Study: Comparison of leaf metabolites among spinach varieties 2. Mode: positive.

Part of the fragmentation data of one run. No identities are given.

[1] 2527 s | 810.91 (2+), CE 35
tall: 736.58 680.46. medium: 679.84 1164.54 787.95 737.57 666.09 788.72 722.56. short: 1065.54 1165.57 793.16 1221.56 727.59 801.77 794.04 456.41 1066.58 723.44 994.45 308.28 671.61.

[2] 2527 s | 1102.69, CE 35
tall: 665.35 666.34 1084.62. medium: 648.38 647.32 1044.47 485.34 486.24 1083.78 892.50 607.35 1043.50 971.50. short: 339.12 891.41 989.53 608.42 970.57 746.35 893.40 514.34 504.26.

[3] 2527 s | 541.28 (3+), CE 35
tall: 736.75. medium: 491.48 737.43 509.87. short: 525.75 680.24 498.07 583.39 582.68 728.36 482.17 626.25 405.07.

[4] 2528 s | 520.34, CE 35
tall: 184.13 502.42. short: 345.11.

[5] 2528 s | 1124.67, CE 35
tall: 1065.72 1066.63. medium: 1105.69 1106.65. short: 994.59 995.65 1095.69 1037.73 1096.66 1038.65 898.64 863.55 864.52 1062.84 899.62 948.72 1067.72 1061.77.

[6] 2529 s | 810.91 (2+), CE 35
tall: 736.31 737.00 680.09. medium: 1164.51 666.08 788.51 787.88 722.61 1165.47 793.27 1065.46 1221.58 728.12 1066.50 681.01 1222.60. short: 801.73 994.46 794.12 723.51 439.05 308.21.

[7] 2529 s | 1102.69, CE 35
tall: 666.31 665.31 1084.56. medium: 1044.51 648.29 647.39 486.35 485.36 607.45 1083.82 893.54 892.50 608.19 971.61. short: 1074.48 514.40 339.25 1043.88 874.62 875.58 487.34 633.26.

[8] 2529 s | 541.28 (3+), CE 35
tall: 736.82. medium: 491.53 509.88. short: 525.85 737.44 680.27 498.03 583.00 456.29 626.35 482.01 1222.67 483.92.

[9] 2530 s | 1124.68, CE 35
tall: 1065.69 1066.62. medium: 1105.64 1106.70. short: 994.64 995.64 1038.70 1096.66 1037.63 1095.64 863.58 898.67 864.51 1061.76 948.61 949.73 1062.80 899.74.

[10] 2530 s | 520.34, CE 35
tall: 184.09 502.44. short: 345.28.

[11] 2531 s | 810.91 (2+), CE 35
tall: 736.67. medium: 679.85 680.54 788.13 1164.56 722.80 1165.64 1065.49. short: 665.90 1221.62 1222.63 793.72 666.67 792.74 727.69 994.44 1066.56 801.64 308.27 728.55 995.46 1166.59.

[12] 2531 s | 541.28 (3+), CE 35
tall: 736.87. medium: 491.57 509.94. short: 525.90 680.23 498.35 482.22 583.18 497.72 626.27 456.25 1222.71.

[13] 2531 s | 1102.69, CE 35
tall: 666.29 665.25 1084.59 647.37. medium: 648.32 486.24 485.31 1083.59 1044.50 892.46 607.35 1043.53 487.13. short: 971.56 608.39 893.51 339.21 989.56 505.35 598.47 874.53 504.37.

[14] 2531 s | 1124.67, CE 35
tall: 1066.64 1065.64. medium: 1106.65 1105.66. short: 995.60 994.57 1096.73 1038.61 1037.63 1095.68 1062.78 864.45 863.51 899.66 949.63 882.57 1067.72.

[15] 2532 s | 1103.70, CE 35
tall: 666.31 667.33 1085.70 665.29. medium: 649.35 1045.38 648.22 486.34 893.49 608.17 485.27 647.23 487.40 972.41 1044.59 1084.71 894.51. short: 892.65 875.93 505.29 609.18 1075.64.

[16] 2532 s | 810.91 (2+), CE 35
tall: 736.30 737.04 679.89 680.51 1164.53. medium: 722.68 666.05 788.58 1165.57 1065.52 787.85 793.09 727.62 1221.55. short: 1066.54 1222.58 723.54 794.00 995.42 1166.59 801.27 728.49.

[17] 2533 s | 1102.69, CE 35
tall: 666.39 665.32 1084.61. medium: 647.37 648.35 485.35 1044.50 486.31 1083.67 892.48 607.32 1043.67 487.30 608.38. short: 835.34 339.27 893.48 504.44 989.64 970.92 1074.48 633.41.

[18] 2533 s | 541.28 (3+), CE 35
tall: 736.73. medium: 491.57 509.89. short: 737.43 680.36 525.83 498.11 456.27 482.16 583.28 626.42 474.97.

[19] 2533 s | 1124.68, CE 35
tall: 1066.65 1065.66. medium: 1106.71 1105.70. short: 995.50 994.62 1096.77 1038.70 864.59 1062.71 1095.63 863.51 1067.80 949.14.

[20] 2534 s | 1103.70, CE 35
tall: 666.31 667.35 665.31 1085.70 648.41. medium: 486.28 1045.51 485.32 487.21 649.38 1084.73 647.41 892.63 1044.52 972.34 607.41 894.35 893.48 608.34. short: 505.25 340.28 339.22.

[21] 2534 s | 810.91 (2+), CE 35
tall: 736.60. medium: 679.85 680.57 1164.48 666.15 722.65 787.87 1165.56 737.49 1221.59 793.19. short: 788.48 1065.47 727.62 1222.75 793.85 1066.51 994.52 308.27 667.10 801.47 728.54.

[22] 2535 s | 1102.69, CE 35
tall: 666.33 665.35 1084.53 647.31. medium: 648.42 486.32 485.37 1044.52 892.39 608.46 971.57 893.48 487.28 607.46 339.11. short: 1083.52 504.19 746.36 989.48 1043.54 860.27 834.67.

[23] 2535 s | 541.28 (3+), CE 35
tall: 736.85. medium: 491.53 509.80. short: 525.94 498.02 680.22 583.12 482.22 404.72 808.44 525.08 626.21.

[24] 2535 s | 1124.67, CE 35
tall: 1066.61 1065.64. medium: 1106.66 1105.65. short: 995.60 994.58 1038.60 1096.60 1037.58 1095.64 863.66 1067.66 864.56 949.78 899.66 898.75 1062.83.

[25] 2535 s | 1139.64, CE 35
tall: 1081.62 1121.70. short: 1010.47 1111.66 1053.59 1082.53 914.39 1077.74.

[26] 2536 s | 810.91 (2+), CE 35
tall: 736.58. medium: 679.86 680.54 1164.59 788.08 722.57 666.05 737.50 1165.62. short: 793.51 1221.64 1065.51 727.93 1066.57 308.29 994.45 1222.62 723.56 801.39 789.02 995.48 538.41.

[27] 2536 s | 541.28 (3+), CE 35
tall: 736.85. medium: 491.52. short: 510.11 525.87 680.33 583.09 498.44 497.74 482.12 1222.57 626.36 738.00 529.49.

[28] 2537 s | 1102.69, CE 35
tall: 665.29 666.28. medium: 647.32 1084.51 485.31 1083.59 486.23 648.33 892.37 1043.42 1044.53 607.36. short: 971.45 339.24 504.31 891.37 608.49 598.36 745.46 834.45 988.56 632.36.

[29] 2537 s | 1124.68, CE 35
tall: 1066.63 1065.66. medium: 1106.67 1105.69. short: 995.71 994.57 1038.55 1096.62 1037.67 863.53 1095.62 1067.60 1062.86 1061.80 864.56 949.72 898.68 899.64 881.46.

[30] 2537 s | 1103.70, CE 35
tall: 666.37 667.47 665.37 1085.72. medium: 648.36 486.31 1045.46 649.39 1084.64 485.30 647.40 487.32 608.38 339.32 1044.20 893.49. short: 892.52 894.48 340.27 972.60 599.32 875.49.

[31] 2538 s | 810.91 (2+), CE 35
tall: 680.19 736.37 737.14. medium: 788.20 1164.52 722.72 665.83 793.24 1165.54 1065.59 666.55 801.71 1221.60 727.96. short: 994.46 794.01 1222.59 789.07 308.28 723.65 1066.44 671.08.

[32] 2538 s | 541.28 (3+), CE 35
tall: 736.84. medium: 491.55 509.93. short: 525.73 680.25 498.20 583.08 456.33 482.23 533.51 520.22 809.52.

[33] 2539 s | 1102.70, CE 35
tall: 666.26 665.26 1084.70. medium: 647.37 648.31 1044.36 486.26 892.25 485.29 1083.93 893.35 608.42. short: 607.28 633.27 339.11 971.57 504.22 1074.54 391.24 1043.31 357.27 487.34.

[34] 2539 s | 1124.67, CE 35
tall: 1066.63 1065.65. medium: 1106.71 1105.87. short: 995.64 1038.65 1096.69 994.70 1067.61 864.50 1037.77 899.67 1062.72 863.55 898.53 1095.69 949.70.

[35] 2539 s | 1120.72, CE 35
tall: 994.61 334.33 823.01 1093.94 1010.34 1007.77 545.50 1093.30 843.45. medium: 892.56 878.12 964.57 987.80 767.05 837.20 877.31 819.62 1103.19 509.28 698.39 879.73 878.88.

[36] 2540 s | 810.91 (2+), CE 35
tall: 736.30 736.99 679.89 680.56 1164.54. medium: 788.14 666.02 722.63 1221.66 793.17 1065.45 1165.58 728.20. short: 801.74 994.44 789.05 1222.60 308.17 1066.55 456.28 727.31 1358.72.

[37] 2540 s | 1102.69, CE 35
tall: 666.28 665.27 1084.62. medium: 648.28 647.29 1044.43 485.34 486.34 1083.61 1043.37 892.43 893.38 339.31 607.42 504.32. short: 487.32 1074.37 608.36 988.61 391.41 971.39 989.58.

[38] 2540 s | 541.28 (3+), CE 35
tall: 736.79. medium: 737.43 491.62 509.91. short: 680.26 525.92 498.26 583.37 482.30 453.89 475.07 456.22 626.24.

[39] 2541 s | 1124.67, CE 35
tall: 1066.63 1065.64. medium: 1106.63 1105.67. short: 994.71 995.66 1037.72 1095.62 1096.74 1038.68 863.64 948.57 864.65 898.63 1067.62 1062.65 899.59 949.58 1061.69.

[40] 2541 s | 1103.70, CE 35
tall: 666.28 667.35 1085.68 665.27 1045.38. medium: 486.37 648.42 647.56 649.46 893.51 487.40 485.32 608.26 339.36 894.50 892.28. short: 609.41 340.27 972.04 607.08 1084.82 506.25.

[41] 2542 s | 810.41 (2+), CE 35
tall: 736.57 680.10. medium: 1164.59 737.38 788.57 666.08 787.85 722.67 793.19. short: 1165.70 728.08 1221.68 1065.48 994.51 680.99 794.03 1066.49 801.61 666.84 1222.57 308.20 671.38.

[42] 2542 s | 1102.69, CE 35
tall: 665.28 666.42 1084.61. medium: 647.29 485.29 486.25 648.31 1044.42 1083.63 892.43 1043.47 607.23 339.15. short: 971.56 608.40 891.52 970.66 598.28 1074.44 504.25 893.45 340.17.

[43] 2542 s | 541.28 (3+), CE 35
tall: 736.78. medium: 491.50 509.80. short: 525.81 737.50 680.32 498.29 497.67 626.31 482.13 456.28 404.88.

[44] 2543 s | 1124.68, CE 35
tall: 1066.66 1065.81. medium: 1106.70. short: 1105.76 995.80 1096.85 1038.70 1067.72 994.88 864.41 1096.20 1037.67 899.76 898.69.

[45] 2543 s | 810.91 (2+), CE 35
tall: 736.34 680.03 737.04. medium: 788.15 666.02 1164.52 722.65 1165.56 1065.42 1221.58 793.48 680.92. short: 728.17 792.81 994.62 1066.53 1222.51 801.70 308.17 995.54 1166.67 456.25.

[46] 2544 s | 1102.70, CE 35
tall: 665.29 666.30 647.27. medium: 485.40 1084.54 648.35 486.32 1083.49 1043.36 1044.37 607.37. short: 892.49 970.59 372.20 339.25 893.49 608.33 971.53 391.19 504.35 891.34 988.49.

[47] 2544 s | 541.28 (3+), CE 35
tall: 736.89. medium: 491.57 509.89. short: 680.30 498.03 525.94 582.95 1222.54 404.95 626.26.

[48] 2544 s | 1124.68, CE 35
tall: 1065.66 1066.64. medium: 1106.73 1105.69. short: 995.61 994.63 1096.62 1037.72 1038.77 1095.61 863.55 898.58 1061.74 864.64 899.68 881.54 1067.72.

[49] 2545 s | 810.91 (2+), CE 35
tall: 736.57 680.12. medium: 1164.57 666.08 788.50 787.83 723.11 1065.47 793.27. short: 1165.53 737.46 1221.53 722.37 680.95 727.56 1222.60 994.42 1066.42 802.09 308.13 728.51 671.20.

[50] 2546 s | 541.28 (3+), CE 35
tall: 736.81. medium: 491.55 509.94 737.46. short: 526.10 680.28 482.31 583.13 498.34 809.01 529.60 453.94 626.37 456.22 728.61 1222.45.

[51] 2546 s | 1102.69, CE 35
tall: 665.31 666.37 1084.67. medium: 485.36 648.30 486.36 1044.53 647.27 1083.58 607.28 608.21 892.42 1043.39 339.30 504.35 971.56. short: 893.34 891.51 989.55 632.26 487.33 536.37.

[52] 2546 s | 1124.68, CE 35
tall: 1065.73 1066.63. medium: 1105.72 1106.71 994.61. short: 995.66 1096.75 1095.69 1037.68 1038.70 863.53 898.63 864.64 1062.83 899.60 1067.64 1061.69 948.85.

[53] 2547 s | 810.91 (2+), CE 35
tall: 736.56. medium: 679.85 680.51 1164.58 788.09 737.44 666.06 722.41 1165.61 1221.60. short: 793.26 723.11 1065.49 727.67 1222.67 994.38 1066.60 794.06 308.15 1166.67 789.06 801.41.

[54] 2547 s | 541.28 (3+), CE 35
tall: 736.89. medium: 491.47. short: 509.86 525.88 498.18 680.24 482.29 524.91 583.04 529.48 453.99 474.75.

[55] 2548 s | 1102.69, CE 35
tall: 666.30 665.31. medium: 1084.62 648.30 1044.52 486.31 647.39 485.23 892.44 971.52 608.25 1083.74. short: 607.35 1043.57 893.46 339.29 876.53 745.51 504.14 746.50 487.23 989.45.

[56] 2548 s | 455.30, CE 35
tall: 437.18 314.33. medium: 313.38. short: 394.21.

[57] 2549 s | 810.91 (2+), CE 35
tall: 736.29 737.02 680.11. medium: 788.20 1164.57 722.67 1165.53 665.85 793.22 1221.52 1065.46 666.54 1222.48. short: 1066.49 681.05 994.51 801.69 308.20 794.21 727.55 728.29 456.17.

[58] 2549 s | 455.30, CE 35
tall: 437.15 314.39. medium: 313.42 436.50. short: 394.24 282.75.

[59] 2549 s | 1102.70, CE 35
tall: 665.30 666.36. medium: 647.31 1084.70 1083.72 485.34 648.33 486.33 1044.49 1043.45 892.47 607.27 891.71. short: 339.18 971.53 504.31 970.66 608.37 893.55 834.47 989.61 637.49.

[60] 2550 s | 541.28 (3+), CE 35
tall: 736.74. medium: 491.52 737.53. short: 509.87 525.67 680.23 497.73 498.41 454.10 626.33 583.18 627.31 475.20 404.99.

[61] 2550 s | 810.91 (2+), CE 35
tall: 736.32 737.06 679.87 680.48 788.19 1164.56. medium: 722.59 666.05 1065.56 1165.63 793.16 1221.52 727.76. short: 994.45 801.52 1222.53 793.96 788.99 456.23 308.15 1066.58 1166.63.

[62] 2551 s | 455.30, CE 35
tall: 437.16 314.41. medium: 313.42. short: 394.25 283.25 282.40.

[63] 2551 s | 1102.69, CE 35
tall: 666.38 665.25 1084.54. medium: 648.33 647.30 485.27 486.29 1044.44 893.42 607.29 608.35. short: 892.49 971.10 487.34 1043.81 891.69 339.07 504.29 505.24 1083.42 633.32 537.13.
